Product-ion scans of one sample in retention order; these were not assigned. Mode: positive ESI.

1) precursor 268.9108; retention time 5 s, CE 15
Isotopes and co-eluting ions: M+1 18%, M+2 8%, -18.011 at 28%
strong (>30%): 204.9123 151.9229 132.9047 230.9011 147.9288 190.7873 208.8684 148.9244 119.8870 206.7860 150.9107 126.9703
medium (5-30%): 139.8672 132.9282 149.9091 132.9007

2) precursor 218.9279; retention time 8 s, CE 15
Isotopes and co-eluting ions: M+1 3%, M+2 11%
strong (>30%): 176.8980 109.0100 100.0329 136.9319 141.0530 129.0660 133.9129 123.0617 143.0756 118.9199
medium (5-30%): 181.7794 144.0776 115.0556 151.9227 193.9229

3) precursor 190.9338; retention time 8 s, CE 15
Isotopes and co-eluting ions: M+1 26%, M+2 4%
strong (>30%): 107.0497 135.0439 101.9392
medium (5-30%): 100.9003

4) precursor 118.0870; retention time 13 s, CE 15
strong (>30%): 118.0872

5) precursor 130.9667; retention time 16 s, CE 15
strong (>30%): 114.1401

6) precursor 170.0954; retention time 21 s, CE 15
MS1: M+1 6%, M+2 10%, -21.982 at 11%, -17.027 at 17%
strong (>30%): 113.9594

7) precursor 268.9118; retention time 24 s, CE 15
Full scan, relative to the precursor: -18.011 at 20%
strong (>30%): 258.9438 241.0532 158.0942 168.8690 210.8843 228.0714 228.8049 120.9552 159.0082 166.9302 201.9574 226.9110 208.9030 210.1019 216.9396 192.8673 202.9973 192.8721

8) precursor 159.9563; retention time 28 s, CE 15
strong (>30%): 150.2664

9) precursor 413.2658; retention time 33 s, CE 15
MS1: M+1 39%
strong (>30%): 249.8397 196.9560 236.8535 339.8365 298.8173 218.0773 355.7579 265.7984 225.1470 222.0554 234.8712 357.8383 254.2537 249.8307 265.9160 328.7847
medium (5-30%): 308.8228 219.1242

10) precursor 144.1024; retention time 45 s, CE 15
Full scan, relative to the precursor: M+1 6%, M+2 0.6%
strong (>30%): 144.1027
weak (<5%): 102.0551

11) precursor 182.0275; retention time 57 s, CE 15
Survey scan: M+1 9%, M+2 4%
strong (>30%): 123.0561 124.0511 130.0636 150.0309 136.0711
medium (5-30%): 143.0443 155.0759 148.0645 128.0649 140.0223 140.0623 129.0670 107.0483 149.0461 155.0688 170.0772 108.0467 140.1070

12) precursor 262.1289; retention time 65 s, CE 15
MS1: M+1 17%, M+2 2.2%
strong (>30%): 136.0756 262.1266 184.0792 107.0483 147.0560 231.8279 119.0487 218.0708 224.0218 246.0942 208.0843 144.0997 103.0397 138.0570 203.9821 118.0661 171.0769 117.0775

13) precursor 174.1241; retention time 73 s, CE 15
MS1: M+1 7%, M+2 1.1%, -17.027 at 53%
strong (>30%): 116.0588 113.0227 152.9555 174.1251 114.0897 136.9303 116.0723
medium (5-30%): 134.0401 162.8669

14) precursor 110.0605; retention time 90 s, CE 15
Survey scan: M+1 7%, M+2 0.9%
strong (>30%): 110.0609 109.0504 109.0539

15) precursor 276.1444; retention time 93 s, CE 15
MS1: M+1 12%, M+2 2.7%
strong (>30%): 196.0352
medium (5-30%): 201.0450 276.1471 171.0367 197.0390
weak (<5%): 121.0265 115.0370 199.0642 190.0152

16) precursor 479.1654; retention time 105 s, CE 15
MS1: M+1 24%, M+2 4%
strong (>30%): 152.0711 110.0607
medium (5-30%): 153.0729

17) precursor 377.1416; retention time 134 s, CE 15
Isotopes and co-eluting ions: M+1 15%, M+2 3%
strong (>30%): 377.1415 243.0880 319.1365 172.0874 198.0661
medium (5-30%): 145.0764 244.0909 170.0713 261.1312 199.0699 320.1411
weak (<5%): 118.0656 146.0606 173.0908 359.1351 188.0713 157.0628 159.0904

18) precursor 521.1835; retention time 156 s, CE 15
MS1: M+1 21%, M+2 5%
strong (>30%): 345.1498
medium (5-30%): 347.1468 345.0964 494.5250 166.0875 321.0965 137.0585 211.9160 198.0322 226.9197 285.1249 138.0939 347.2026 332.9861 340.2030 321.1842 345.9233 159.0815

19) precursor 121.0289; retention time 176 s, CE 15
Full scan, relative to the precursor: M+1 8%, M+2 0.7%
strong (>30%): 107.3107

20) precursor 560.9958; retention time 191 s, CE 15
strong (>30%): 185.1631 211.1488 278.0729 276.1674 388.3325 340.3705 309.0888 543.3269 487.2263 259.1422 524.1639 419.2089 225.0161 491.4812 163.0749 240.0206 247.1151 487.2550

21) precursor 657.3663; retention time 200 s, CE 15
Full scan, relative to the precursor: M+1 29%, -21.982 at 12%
strong (>30%): 657.3659
weak (<5%): 379.1071 440.5413 359.1171 260.0782 583.3943 296.0268 379.0443 619.4133 483.2632 494.2497 147.1171 499.1510 369.2287 531.1288 124.0773 246.0614 437.1144

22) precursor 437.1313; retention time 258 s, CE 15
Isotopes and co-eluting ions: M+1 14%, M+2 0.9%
strong (>30%): 259.0951 356.1163 357.1231 419.1259 419.1357
medium (5-30%): 310.1181 260.0930 361.1324 358.1332 338.1130 339.1128 391.1389 302.1061 418.1184 418.1112 117.0704 303.1119 260.1003

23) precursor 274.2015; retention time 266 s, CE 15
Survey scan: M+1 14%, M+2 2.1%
strong (>30%): 129.0691 128.0630 144.1036 131.0532 154.0780 155.0907 168.0924 274.2002 132.0563 133.0676 157.0995 169.0643 165.0689 193.0976 150.9130 214.1704 151.0556 153.0556

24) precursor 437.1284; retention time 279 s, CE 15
strong (>30%): 260.0978 259.0938
medium (5-30%): 261.0993 202.0429

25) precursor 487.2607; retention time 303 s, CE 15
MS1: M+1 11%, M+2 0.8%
strong (>30%): 487.2609 151.0749
medium (5-30%): 151.0788 229.1205 203.1033 470.7549 128.0302 264.0863 117.0697 137.9366 263.0788 131.0500 365.0337 142.0787 374.1879 210.0349 247.1298 124.9559

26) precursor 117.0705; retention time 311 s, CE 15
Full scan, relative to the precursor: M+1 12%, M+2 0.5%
strong (>30%): 115.0551
medium (5-30%): 117.0729

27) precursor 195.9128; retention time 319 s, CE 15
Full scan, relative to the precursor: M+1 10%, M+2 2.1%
strong (>30%): 152.0614 131.0896 113.9394 169.0623 153.0739 165.0717 116.9772 153.0686 142.0748 113.9681 165.0756 120.9545

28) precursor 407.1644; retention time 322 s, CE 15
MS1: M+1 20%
strong (>30%): 233.0273 231.1340 131.0495 163.0229
medium (5-30%): 234.0288 233.1557 157.1026 296.8682 144.0557 173.0082 235.1676 115.0593 348.1167 199.0238 124.0836 135.0254 175.0382 148.0872

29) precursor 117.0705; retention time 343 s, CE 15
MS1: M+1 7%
strong (>30%): 116.0608

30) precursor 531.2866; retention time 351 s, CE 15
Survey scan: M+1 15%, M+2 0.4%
strong (>30%): 531.2905 531.2791
medium (5-30%): 358.1254 232.2361 131.0852 396.1027 356.1084 441.4232 201.0909 162.0437 427.0117 142.0771 221.0087 117.0710 355.1151 244.0924 489.1901 355.0483

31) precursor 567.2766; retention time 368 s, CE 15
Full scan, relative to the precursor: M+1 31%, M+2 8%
strong (>30%): 567.2742 391.2432
medium (5-30%): 393.2248 359.0814 389.1233 244.0833 360.0859 359.0742 327.0902 390.1190 390.1279 391.2036 200.9474 395.2376 236.0822 368.0844 508.2444 150.0009

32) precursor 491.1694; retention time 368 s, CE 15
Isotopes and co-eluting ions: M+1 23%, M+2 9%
strong (>30%): 314.1712 315.1778
medium (5-30%): 150.0256
weak (<5%): 315.1532 316.1770 253.1151 298.2756 428.1782 480.0921 266.0885 152.0534 368.8326 299.2799 322.0893 187.1490 396.8868

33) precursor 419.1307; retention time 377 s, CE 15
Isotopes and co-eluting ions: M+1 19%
strong (>30%): 419.1294 389.0900 268.7867 403.2132
medium (5-30%): 403.2045 163.0763 242.0796 389.0794 245.1172 123.0789 244.0095 331.1084 227.0366 229.0551 126.0239 236.1602 246.1229 241.0460

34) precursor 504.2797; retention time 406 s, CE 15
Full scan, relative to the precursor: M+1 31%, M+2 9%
strong (>30%): 329.1729
medium (5-30%): 330.1760 504.2782 328.1850
weak (<5%): 346.7284 169.0191 331.1916

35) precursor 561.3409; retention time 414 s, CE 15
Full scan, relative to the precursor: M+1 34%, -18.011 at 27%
strong (>30%): 161.1326
medium (5-30%): 119.0871 162.1360 351.1811
weak (<5%): 105.0699 127.0398 207.1387

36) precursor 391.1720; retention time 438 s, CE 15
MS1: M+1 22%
strong (>30%): 161.1286 143.0234 163.1001 186.0737 243.1168 148.9887 149.0228 228.0552 145.1033 171.1605 225.1125 126.9482 197.1319 149.0308 156.0889 373.1963 375.2161 129.0686

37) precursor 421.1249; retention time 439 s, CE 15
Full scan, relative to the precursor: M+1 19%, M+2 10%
strong (>30%): 161.1342 361.0965
medium (5-30%): 287.0956 145.1020 161.1114 197.0649 126.9700 175.2005 185.1356 310.1398 245.0845 332.1132 161.0986 162.9670 309.2056 398.2067 263.0240 201.0931

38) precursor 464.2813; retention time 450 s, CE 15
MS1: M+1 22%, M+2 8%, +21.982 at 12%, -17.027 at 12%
strong (>30%): 339.2690 149.0969 119.0861 299.2338 431.5095 319.2039 289.1772 161.1331 216.9279 291.1941 147.1194 203.0722 143.0874 121.0987 384.0823 174.1359 388.3607 137.0996

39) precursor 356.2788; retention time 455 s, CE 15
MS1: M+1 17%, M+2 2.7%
strong (>30%): 332.1436 271.2050 238.1254 147.1193 146.9735 173.1338 302.2149 187.1483 315.1655 135.0578 105.0698 268.1389 125.8691 298.2071 149.0965 176.0057 324.1164 174.0964

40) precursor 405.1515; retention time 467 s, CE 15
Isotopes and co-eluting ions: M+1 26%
strong (>30%): 128.0627 261.0419 229.1251 231.0987 176.0181 252.2727 205.1019 161.0983 359.1941 219.1729 256.9156 296.1376 359.2085 387.4306 251.1445 105.0697 272.8445 390.7889

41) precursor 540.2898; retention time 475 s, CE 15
strong (>30%): 118.9716 369.1910 297.1250 540.2917 441.1554 454.3835 241.1936 331.2306 361.3264 146.9125 317.0814 234.8949 439.1080 321.1055 331.1739 363.2817 367.1785 474.1611

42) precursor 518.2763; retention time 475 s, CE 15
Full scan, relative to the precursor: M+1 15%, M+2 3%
strong (>30%): 345.2410 518.2738 473.1230
medium (5-30%): 341.2057 479.2354 423.2117 197.9587 257.2309 431.8247 343.2557 282.9781 353.0650 215.0413 116.9914 317.0999 425.2847 443.1933 346.7815

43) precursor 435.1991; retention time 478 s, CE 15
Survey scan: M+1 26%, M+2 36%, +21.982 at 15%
strong (>30%): 370.3132 268.1410 311.8407 323.1265 210.1876 234.1051 260.0818 166.9782 222.1011 204.0607 351.1625 419.2470 184.8911 237.1074
medium (5-30%): 259.0947 314.2188 357.8061 359.1086

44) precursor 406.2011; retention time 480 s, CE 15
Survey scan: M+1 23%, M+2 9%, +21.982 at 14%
strong (>30%): 229.1138 277.7839 215.0667 185.0952 172.1195 164.9276 245.9140 313.1852 268.1875 230.1291 366.1947 375.2848 289.0956 292.8159 268.1086 283.1728 323.2232 139.0239

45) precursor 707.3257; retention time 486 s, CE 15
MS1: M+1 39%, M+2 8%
strong (>30%): 608.3062 507.2704 627.1357 154.9699 438.7172 311.1433 184.8881 440.1385 393.0179 484.2513 251.1062 348.9621 200.7726 267.0764 358.0846 518.9252 246.7635 507.2552

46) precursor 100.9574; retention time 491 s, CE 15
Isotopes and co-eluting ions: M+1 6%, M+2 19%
strong (>30%): 101.1167

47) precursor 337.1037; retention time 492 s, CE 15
strong (>30%): 143.0145 309.3176 279.1124 192.9414 243.2001 267.0818 213.1190 325.1076 276.2049 127.0335 240.1282 299.1215 157.0992 135.0828 128.0612 239.0970

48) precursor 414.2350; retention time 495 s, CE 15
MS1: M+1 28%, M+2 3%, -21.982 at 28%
strong (>30%): 173.1383 226.1684 255.1603 194.1131 331.1377 357.3789 181.1323 131.0844 156.8908 398.9595 215.1819 196.1108 289.1548 330.1393 100.9538

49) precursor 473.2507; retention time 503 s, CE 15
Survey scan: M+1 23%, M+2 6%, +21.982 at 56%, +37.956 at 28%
strong (>30%): 408.1556 328.3836 324.1859 147.0278 402.2077 426.1164 245.1539 359.1532 286.2152 401.6556 271.8183 303.8036 356.9366 363.1629 355.2276 367.7192 409.0523 205.1580

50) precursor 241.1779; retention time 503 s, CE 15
strong (>30%): 211.0758 217.1221 185.9504 158.8986

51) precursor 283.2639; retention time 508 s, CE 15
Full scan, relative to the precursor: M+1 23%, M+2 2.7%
strong (>30%): 134.0963 283.2597 174.8618 135.0468 205.1967 268.0824 119.0724 213.8974 240.2373 243.8858 146.0977 250.9683 176.8602
medium (5-30%): 143.9500 217.2565

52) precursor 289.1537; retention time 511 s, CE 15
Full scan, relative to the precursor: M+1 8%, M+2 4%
strong (>30%): 251.1058 151.1234 139.1742 262.1163 135.9615 116.0484 191.0952 275.1976 263.9380 162.1122

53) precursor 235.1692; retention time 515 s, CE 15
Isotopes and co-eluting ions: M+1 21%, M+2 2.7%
strong (>30%): 177.1039 171.1413 168.0896 194.0956 147.0911 150.0669 222.0976 120.0811 195.7823 121.0383 195.9311 153.0691 197.9215
medium (5-30%): 177.0983

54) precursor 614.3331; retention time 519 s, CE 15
strong (>30%): 614.3353
weak (<5%): 560.8338 158.9663 312.2004 449.7404 523.2682 468.1911 428.2260 552.2998 478.7649 216.0941 506.6619 463.2365 611.3217 582.0557 471.1928 400.0238 592.3534

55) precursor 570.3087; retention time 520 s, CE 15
strong (>30%): 570.3077
weak (<5%): 243.1220 463.2542 507.2784 435.2179 420.2274 348.8170 348.7250 453.6977 552.3361 171.0604 494.9966 543.3681 327.2114 384.8881 201.8635 324.1485 473.2434

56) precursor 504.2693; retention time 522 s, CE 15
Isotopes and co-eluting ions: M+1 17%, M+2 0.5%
strong (>30%): 504.2695
medium (5-30%): 155.0680
weak (<5%): 243.1210 316.7189 124.9943 315.7162 214.1161 215.0936 459.4521 463.2600 355.2242 472.0764 479.2411 277.2154 316.8473 254.9033 423.2253 469.8793

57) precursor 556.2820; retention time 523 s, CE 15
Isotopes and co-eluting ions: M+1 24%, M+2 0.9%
strong (>30%): 492.0013 155.0705 227.2053 480.5773 245.1330 417.1326 490.9110 302.8250 513.1949 420.3076 296.0060 401.1020 537.2868 318.8197 213.8922 365.1421 380.8215 362.0672

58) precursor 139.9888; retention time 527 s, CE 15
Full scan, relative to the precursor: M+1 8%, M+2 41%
strong (>30%): 103.0509

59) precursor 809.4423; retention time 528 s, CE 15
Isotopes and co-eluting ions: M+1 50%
strong (>30%): 716.5708 809.4400 809.4512 371.1550 265.9376 385.1841 413.1873 489.7834 586.2108 800.3561 523.9513 252.1046 658.5771 769.9344 708.6673 249.9665 368.0562 539.7552

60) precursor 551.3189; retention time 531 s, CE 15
strong (>30%): 551.3194
medium (5-30%): 470.7743 315.1709 233.1043 323.7508 386.8885 419.3360 283.0988 367.1362 426.8841 494.2321 365.2218 189.1606 418.3336 509.5229 318.0154 511.2236 115.0930

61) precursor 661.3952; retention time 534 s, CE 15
strong (>30%): 661.3931
weak (<5%): 184.8927 394.7079 275.8182 538.6610 456.9171 281.0245 562.5529 405.6959 625.3472 629.9000 264.0342 577.9874 217.0748 441.7316 631.0030 632.8776 313.1621

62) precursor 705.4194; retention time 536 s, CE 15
strong (>30%): 705.4189
medium (5-30%): 643.0222 691.4607 267.0792 517.8723 251.1023 438.0305 322.8626 402.7384 325.0930 306.8935 526.6189 658.9467 310.1897 321.3214 237.0736 492.1219 502.8072

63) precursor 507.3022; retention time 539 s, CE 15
strong (>30%): 507.3036
medium (5-30%): 375.2012
weak (<5%): 499.5228 361.1767 426.1126 309.0864 157.0354 133.0093 244.1044 464.2505 241.1191 187.1461 224.0312 391.1920 240.2274 316.7420 444.7408 387.2197

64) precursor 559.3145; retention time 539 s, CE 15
strong (>30%): 174.1287 230.0034 331.0899 504.8432 207.9725 460.5034 516.9363 525.2120 529.3157 442.9322 365.0999 418.6984 437.0394 215.0890 421.2984 474.1805 128.9531 297.9052

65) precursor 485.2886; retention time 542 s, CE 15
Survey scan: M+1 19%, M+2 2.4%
strong (>30%): 485.2955 210.2356 396.3083 280.8315 200.8621 275.1190 451.5020 287.1488 350.8480 301.8832 358.7287 178.0331 350.3805 258.8507 364.1816 164.9207 310.1331 425.3139

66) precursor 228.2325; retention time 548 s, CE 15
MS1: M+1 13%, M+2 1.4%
strong (>30%): 176.1106 214.1003 115.0512 135.0991 144.0970 190.1082 142.0866 138.1095 173.1314 158.0967 187.1133

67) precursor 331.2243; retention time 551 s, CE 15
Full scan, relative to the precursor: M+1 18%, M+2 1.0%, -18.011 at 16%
strong (>30%): 331.2241 240.2714 200.1113 148.9247 314.0848 166.8763 218.1260 252.8545 163.0874 204.8905

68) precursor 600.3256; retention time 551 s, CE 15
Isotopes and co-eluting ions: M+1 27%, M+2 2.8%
strong (>30%): 600.3257
medium (5-30%): 287.8469 350.0204 236.0352 567.3096 468.6662 161.1323 199.1331 232.0930 438.7608 268.8501 293.8414 328.1028 488.0340 180.0598 224.9667 399.1759 486.8374

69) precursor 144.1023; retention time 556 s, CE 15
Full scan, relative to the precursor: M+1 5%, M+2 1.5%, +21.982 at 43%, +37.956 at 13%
strong (>30%): 102.9539 142.0657 144.1046 103.0589

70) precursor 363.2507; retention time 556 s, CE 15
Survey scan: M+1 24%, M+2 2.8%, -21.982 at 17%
strong (>30%): 105.0698 172.9406 119.0852 235.1569 263.7465 336.1690 118.0748 240.0269 232.9529 201.0682 216.1064 325.1361 222.9079 261.1706

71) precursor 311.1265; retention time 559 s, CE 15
strong (>30%): 311.1311 273.1264 116.1101 267.0340 167.0846 198.0950 267.2756 123.1197 253.1331 293.6833 173.0297 258.1344
medium (5-30%): 253.1391

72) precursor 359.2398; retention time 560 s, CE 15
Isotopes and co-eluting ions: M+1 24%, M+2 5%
strong (>30%): 359.2373
medium (5-30%): 186.1308 164.9202 250.1264 124.9771 325.0561 124.0869 297.0838 121.8852 185.1482 268.2957 304.8347 262.3251

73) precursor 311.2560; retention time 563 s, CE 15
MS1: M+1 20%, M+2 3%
strong (>30%): 251.1014 311.2587 212.9279 204.1186 105.0709 228.1543 105.0341 146.0977 227.1442 109.8489 199.0575 269.1411
medium (5-30%): 189.0089 202.8839

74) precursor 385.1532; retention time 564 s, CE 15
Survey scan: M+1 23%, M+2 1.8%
strong (>30%): 145.0773 184.8837 353.0888 178.9616 186.9089 351.3916 184.8895

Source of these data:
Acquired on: Waters SYNAPT G2-S
